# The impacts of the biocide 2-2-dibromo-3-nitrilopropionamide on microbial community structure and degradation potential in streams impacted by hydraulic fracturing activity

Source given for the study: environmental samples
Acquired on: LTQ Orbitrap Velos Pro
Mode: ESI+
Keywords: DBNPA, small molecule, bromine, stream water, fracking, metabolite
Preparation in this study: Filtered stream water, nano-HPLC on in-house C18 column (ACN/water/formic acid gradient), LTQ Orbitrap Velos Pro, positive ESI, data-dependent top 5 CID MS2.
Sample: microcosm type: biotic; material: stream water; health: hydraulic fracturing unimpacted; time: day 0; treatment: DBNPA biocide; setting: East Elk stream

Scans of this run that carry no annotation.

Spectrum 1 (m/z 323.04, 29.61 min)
strong (>30%): 251.0342 295.0240 304.0244
medium (5-30%): 223.0392 305.0279

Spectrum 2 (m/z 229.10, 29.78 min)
strong (>30%): 108.0444 210.1683 211.1715
medium (5-30%): 100.1121 101.1152 209.1644
weak (<5%): 50.0549 60.9642 92.1122 119.1605 126.1150 142.8849 149.0541 205.1900 221.8799

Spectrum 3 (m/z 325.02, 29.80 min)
strong (>30%): 252.0376 296.0275 325.0244
medium (5-30%): 224.0427 251.0343 295.0241 306.0301

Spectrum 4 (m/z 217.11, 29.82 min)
strong (>30%): 155.0704 173.0810 199.0966
medium (5-30%): 111.0442
weak (<5%): 111.0805

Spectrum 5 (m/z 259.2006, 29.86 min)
strong (>30%): 209.1649 227.1755
medium (5-30%): 100.1121 210.1490 241.1548 242.1388 242.1750
weak (<5%): 117.1387

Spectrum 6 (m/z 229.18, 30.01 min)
strong (>30%): 108.0444 211.1717
medium (5-30%): 120.0232 209.1653 212.0823
weak (<5%): 73.0339 77.0342 89.0843 100.1121 119.9508 159.8995 159.9238 172.0658 187.8963 190.2290 209.0430

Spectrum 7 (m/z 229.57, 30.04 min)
strong (>30%): 108.0444 211.1714
medium (5-30%): 100.1122 209.1652
weak (<5%): 101.1155

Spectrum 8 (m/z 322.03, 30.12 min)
strong (>30%): 304.0243
medium (5-30%): 251.0341 295.0240

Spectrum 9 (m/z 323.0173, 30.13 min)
strong (>30%): 251.0343 295.0242 323.0192
medium (5-30%): 223.0395 305.0281

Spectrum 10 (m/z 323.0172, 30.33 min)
strong (>30%): 251.0342 295.0240 304.0244 323.0190
medium (5-30%): 223.0392 305.0278

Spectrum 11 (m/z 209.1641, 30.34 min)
strong (>30%): 100.1121 127.0867 139.0867
medium (5-30%): 83.0856 96.0808 110.0602 192.1385 209.1651
weak (<5%): 82.0652 84.0808 98.0965 190.9334

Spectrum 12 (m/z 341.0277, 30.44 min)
strong (>30%): 323.0189 324.0222 324.2646 324.9865
medium (5-30%): 209.1649 227.1755 234.1778 255.9431 267.9618 295.9935 312.2642 323.0373 324.0847 324.0992 325.9865
weak (<5%): 251.9488 297.1543 313.0535

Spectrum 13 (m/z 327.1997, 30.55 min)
strong (>30%): 133.0860 177.1123 239.1491 283.1753
medium (5-30%): 89.0597 221.1385 265.1646 283.1104 309.0872 309.1910
weak (<5%): 195.1228 281.0949

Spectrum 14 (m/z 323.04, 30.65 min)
strong (>30%): 251.0342 295.0240 304.0244
medium (5-30%): 223.0392 305.0278

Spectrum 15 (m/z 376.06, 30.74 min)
strong (>30%): 341.0294 359.0401
medium (5-30%): 323.0188

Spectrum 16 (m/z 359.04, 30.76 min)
strong (>30%): 209.1651 227.1757 322.2492 340.2597
medium (5-30%): 114.0915 210.1685 224.1284 228.1791 242.1390 323.2529 341.2629
weak (<5%): 210.1486 213.1964

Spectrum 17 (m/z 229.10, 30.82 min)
strong (>30%): 108.0444 210.1683 211.1717
medium (5-30%): 100.1120 101.1156 209.1652
weak (<5%): 58.8990 85.9337 194.0723

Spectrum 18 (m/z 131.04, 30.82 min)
strong (>30%): 112.9559
weak (<5%): 120.0234

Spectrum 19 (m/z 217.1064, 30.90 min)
strong (>30%): 155.0703 173.0809 199.0966
medium (5-30%): 111.0441
weak (<5%): 111.0804

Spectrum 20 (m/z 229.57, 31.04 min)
strong (>30%): 108.0444 211.1714
medium (5-30%): 209.1651
weak (<5%): 100.1122 101.1155

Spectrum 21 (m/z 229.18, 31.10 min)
strong (>30%): 108.0444 211.1715
medium (5-30%): 100.1119 119.9512 120.0236 209.1652 212.0820
weak (<5%): 180.8879 186.1148 211.0986

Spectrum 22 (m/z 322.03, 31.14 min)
strong (>30%): 304.0243
medium (5-30%): 251.0342 295.0240

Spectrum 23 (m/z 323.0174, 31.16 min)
strong (>30%): 251.0344 295.0243 323.0193
medium (5-30%): 223.0395 305.0282

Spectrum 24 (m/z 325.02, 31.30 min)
strong (>30%): 252.0377 296.0276 325.0245
medium (5-30%): 224.0427 251.0344 295.0242 306.0302

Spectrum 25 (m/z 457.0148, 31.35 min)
strong (>30%): 341.0297 359.0402 395.0092 439.3284
medium (5-30%): 323.0190 396.0119 411.1190 412.0670 412.1037 413.0200 421.3179 438.9635 438.9981 439.1499 440.1348
weak (<5%): 343.3080 394.9729 433.7278

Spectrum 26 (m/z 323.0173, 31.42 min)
strong (>30%): 251.0342 295.0241 304.0244 323.0190
medium (5-30%): 223.0394 305.0279

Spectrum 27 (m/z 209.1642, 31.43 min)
strong (>30%): 100.1121 127.0868 139.0867
medium (5-30%): 83.0856 96.0808 110.0602 192.1386 209.1651
weak (<5%): 82.0652 84.0808 98.0965 190.9335

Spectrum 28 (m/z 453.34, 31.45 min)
strong (>30%): 434.3213 435.3345
medium (5-30%): 207.1495 208.1528 209.1651 323.2809 324.2657 324.2842 325.2685 336.2285 453.3342
weak (<5%): 210.1684 226.1919 326.2704 337.2318 433.3183

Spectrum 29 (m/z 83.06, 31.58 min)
strong (>30%): 56.0496 64.0127 65.8898 78.0062

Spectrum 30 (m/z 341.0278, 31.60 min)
strong (>30%): 323.0192 324.0226 324.2648 324.9868 325.9868
medium (5-30%): 209.1649 210.1491 227.1757 255.9435 267.9615 313.0544 323.0375 323.1963 323.2805 324.0858 324.1001
weak (<5%): 295.9930 324.2027

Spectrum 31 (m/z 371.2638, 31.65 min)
strong (>30%): 337.2128 354.2393
medium (5-30%): 227.1760 244.2025 336.2290 353.2558
weak (<5%): 210.1494 355.0704

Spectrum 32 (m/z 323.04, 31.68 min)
strong (>30%): 251.0342 295.0240 304.0244
medium (5-30%): 223.0393 305.0279

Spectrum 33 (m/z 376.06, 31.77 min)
strong (>30%): 341.0294 359.0400
medium (5-30%): 323.0187

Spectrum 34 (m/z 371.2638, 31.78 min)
strong (>30%): 355.2425
medium (5-30%): 209.1651 244.2022 245.2059 255.1706 337.2316 338.2159 354.2394
weak (<5%): 227.1756 337.2130 343.3075 353.2912 354.0777

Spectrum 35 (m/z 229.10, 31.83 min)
strong (>30%): 108.0444 210.1684 211.1717
medium (5-30%): 100.1121 101.1155 209.1653

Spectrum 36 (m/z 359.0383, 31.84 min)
strong (>30%): 209.1648 227.1754 245.1860 322.2488 340.2593 341.0486 341.2437 342.0330
medium (5-30%): 114.0914 242.1385 246.1893 279.9838 280.9684 317.8012 324.0219 335.8106 341.2070 342.2463

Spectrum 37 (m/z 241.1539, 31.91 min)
strong (>30%): 223.1442 224.1282
medium (5-30%): 100.1121 114.0914 143.1179 171.1493 205.1337 223.1806 232.0152
weak (<5%): 128.0705 185.9498 213.0742 213.1600 220.0146 221.0146 229.0201 230.0201 232.1496

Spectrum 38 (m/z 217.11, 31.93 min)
strong (>30%): 155.0704 173.0809 199.0966
medium (5-30%): 111.0441
weak (<5%): 111.0805

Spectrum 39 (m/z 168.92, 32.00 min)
strong (>30%): 147.0680 151.0753 155.1122
medium (5-30%): 109.0285 109.0649 113.0597 119.9510 120.0236 123.0806 123.1168 125.0598 127.0391 141.0913 141.1150 150.9145 151.0383 151.1119 152.0944

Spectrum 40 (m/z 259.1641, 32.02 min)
strong (>30%): 241.1550 242.1389
medium (5-30%): 114.0914 209.1651 212.9459 214.1439 223.1443 227.1757 231.0317 237.9913
weak (<5%): 100.1122 128.0707 160.9894 175.1124 210.1493 214.9412 224.1290 249.0422

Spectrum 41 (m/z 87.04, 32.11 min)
strong (>30%): 51.4759 54.2606 68.2389 68.5359 70.3664 76.1040 76.7638 79.7792

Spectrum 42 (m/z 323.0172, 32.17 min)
strong (>30%): 251.0345 295.0243 323.0194
medium (5-30%): 223.0396 305.0283

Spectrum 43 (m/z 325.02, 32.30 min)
strong (>30%): 252.0378 296.0277 325.0247
medium (5-30%): 224.0428 251.0345 295.0243 306.0304

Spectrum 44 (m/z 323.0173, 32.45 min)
strong (>30%): 251.0344 295.0243 304.0246 323.0192
medium (5-30%): 223.0394 305.0281

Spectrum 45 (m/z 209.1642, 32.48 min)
strong (>30%): 100.1121 127.0868 139.0868
medium (5-30%): 83.0856 96.0809 110.0602 192.1385 209.1652
weak (<5%): 82.0652 84.0808 190.9334

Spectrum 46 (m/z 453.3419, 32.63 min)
strong (>30%): 209.1653 434.3215 435.3340
medium (5-30%): 210.1493 226.1918 336.2288
weak (<5%): 210.1685 326.2809 410.3212 417.3239

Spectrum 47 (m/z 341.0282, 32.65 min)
strong (>30%): 323.0193 324.0226 324.0862 324.9868
medium (5-30%): 267.9619 295.9929 297.1904 323.0377 323.1970 324.2008 324.2650 325.9866
weak (<5%): 119.9507 227.1752 255.9435 313.0551 313.0969 324.8816

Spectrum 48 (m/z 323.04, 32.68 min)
strong (>30%): 251.0344 295.0243 304.0246
medium (5-30%): 223.0394 305.0281

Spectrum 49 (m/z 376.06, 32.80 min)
strong (>30%): 341.0296 359.0402
medium (5-30%): 323.0190

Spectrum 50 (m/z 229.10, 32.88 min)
strong (>30%): 108.0444 210.1683 211.1716
medium (5-30%): 209.1653
weak (<5%): 100.1117 225.2090

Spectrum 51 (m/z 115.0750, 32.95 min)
strong (>30%): 55.0543 73.0648
medium (5-30%): 83.0491 97.0648
weak (<5%): 69.0699

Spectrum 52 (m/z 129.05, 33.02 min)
strong (>30%): 96.9610 111.0441
medium (5-30%): 83.0490 83.0856 110.9607 111.0804 114.9717 124.9670
weak (<5%): 110.9528 112.0756

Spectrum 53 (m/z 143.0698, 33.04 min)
strong (>30%): 112.0474
medium (5-30%): 84.0524 99.9692 111.0441
weak (<5%): 83.0492 119.9509

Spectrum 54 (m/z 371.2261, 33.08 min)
strong (>30%): 133.0861 177.1124 221.1387 283.1756 294.0558 295.0576 327.2017 353.0748 354.2393 355.0703
medium (5-30%): 239.1493 265.1649 309.1912 312.0664 313.0684 337.2126 338.0456 353.2177

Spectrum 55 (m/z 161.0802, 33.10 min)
strong (>30%): 147.0737 150.0564 159.0616
medium (5-30%): 119.9512 133.9467 134.0681 140.0604 141.0514 141.8986 143.9345 143.9507 155.0543
weak (<5%): 63.0702 66.0442

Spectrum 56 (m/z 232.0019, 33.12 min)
strong (>30%): 170.0028 213.9926 232.0032
medium (5-30%): 155.9871 199.9770 204.0448
weak (<5%): 115.9557 173.9976 176.0497

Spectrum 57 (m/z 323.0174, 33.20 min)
strong (>30%): 251.0344 295.0243 323.0193
medium (5-30%): 223.0395 305.0282

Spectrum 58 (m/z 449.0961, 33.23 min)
strong (>30%): 431.0879
medium (5-30%): 225.1600 322.2492 352.2236 354.2392 378.0405 380.2549
weak (<5%): 208.1335 305.2227 323.0191 337.2125 350.0450 396.0513 413.0768 430.9271

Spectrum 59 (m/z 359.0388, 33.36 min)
strong (>30%): 209.1650 242.1390 323.1967 340.2233 341.2076 341.2244
medium (5-30%): 196.1334 214.1441 227.1758 243.1417 279.9848 312.2643 317.8004 324.2000 330.2753 340.2601 341.2921 342.2109

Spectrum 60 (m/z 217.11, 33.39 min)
strong (>30%): 155.0704 173.0810 199.0967
medium (5-30%): 111.0442
weak (<5%): 111.0805

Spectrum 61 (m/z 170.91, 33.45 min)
strong (>30%): 152.9036
medium (5-30%): 52.9471 93.0605 97.0874 116.0780 119.9512 120.0237 120.8717 125.0963 129.9584 131.9744 140.9993 142.0851 143.0855 153.0547 153.0914 153.1277 161.0923

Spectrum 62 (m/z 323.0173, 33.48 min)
strong (>30%): 251.0343 295.0242 304.0245 323.0191
medium (5-30%): 305.0280
weak (<5%): 223.0394

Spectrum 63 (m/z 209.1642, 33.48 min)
strong (>30%): 100.1121 127.0868 139.0868 209.1652
medium (5-30%): 83.0856 96.0809 110.0602 192.1386
weak (<5%): 82.0652 84.0808 190.9335

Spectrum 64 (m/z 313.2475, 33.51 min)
strong (>30%): 168.1750 185.2016 209.1652 245.1863 313.2490
medium (5-30%): 100.1122 210.1493 227.1759 236.9615 280.9513 295.0241 295.2384 298.9618
weak (<5%): 117.1388

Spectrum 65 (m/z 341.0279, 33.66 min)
strong (>30%): 323.0193 324.0224 324.0864
medium (5-30%): 267.9619 297.1801 297.1915 313.0543 313.0969 323.0374 323.1969 324.2001 324.2648 324.9869 325.9867
weak (<5%): 119.9511 255.9439 295.9926 325.1760

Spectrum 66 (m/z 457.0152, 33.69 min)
strong (>30%): 341.0293 343.3068 359.0399 395.0088 412.1030 439.3281
medium (5-30%): 209.1649 323.0188 323.1966 396.0119 411.1189 412.0657 413.0192 421.3171 438.9978 439.1503 440.1350 457.0087

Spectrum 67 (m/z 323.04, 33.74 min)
strong (>30%): 251.0341 295.0240 304.0244
medium (5-30%): 305.0279
weak (<5%): 223.0392

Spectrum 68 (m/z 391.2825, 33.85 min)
strong (>30%): 149.0236 346.9883 347.9725 349.9750 350.9590 367.9860 368.9698
medium (5-30%): 167.0340 278.0457 279.0293 279.1590 306.9703 345.0089 365.0009 373.0819 374.0288 385.9966 386.9810

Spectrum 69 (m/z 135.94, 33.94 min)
strong (>30%): 79.0541 89.9916 105.9350 107.0490 107.0857 107.9505 117.9348 120.0240
medium (5-30%): 91.0956

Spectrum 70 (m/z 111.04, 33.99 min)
strong (>30%): 83.0491
weak (<5%): 93.0701

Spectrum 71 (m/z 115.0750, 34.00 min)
strong (>30%): 55.0543 73.0648 83.0491 97.0648
medium (5-30%): 60.8955 69.0699 69.9048 73.1010 94.0867 102.8598 103.0538 103.1363

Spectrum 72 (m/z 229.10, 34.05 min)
strong (>30%): 108.0444 210.1683 211.1716
medium (5-30%): 100.1120 101.1154 209.1650
weak (<5%): 117.1388

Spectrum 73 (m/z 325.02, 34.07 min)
strong (>30%): 252.0377 296.0276 325.0246
medium (5-30%): 224.0428 251.0345 295.0243 306.0303

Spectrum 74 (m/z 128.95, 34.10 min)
strong (>30%): 96.9609
medium (5-30%): 83.0854 110.9605 111.0441 111.0804 112.0755 114.9714 119.9511 124.9670 128.9509
weak (<5%): 70.9579 74.9743 85.9723 91.0297 100.9557 101.0592
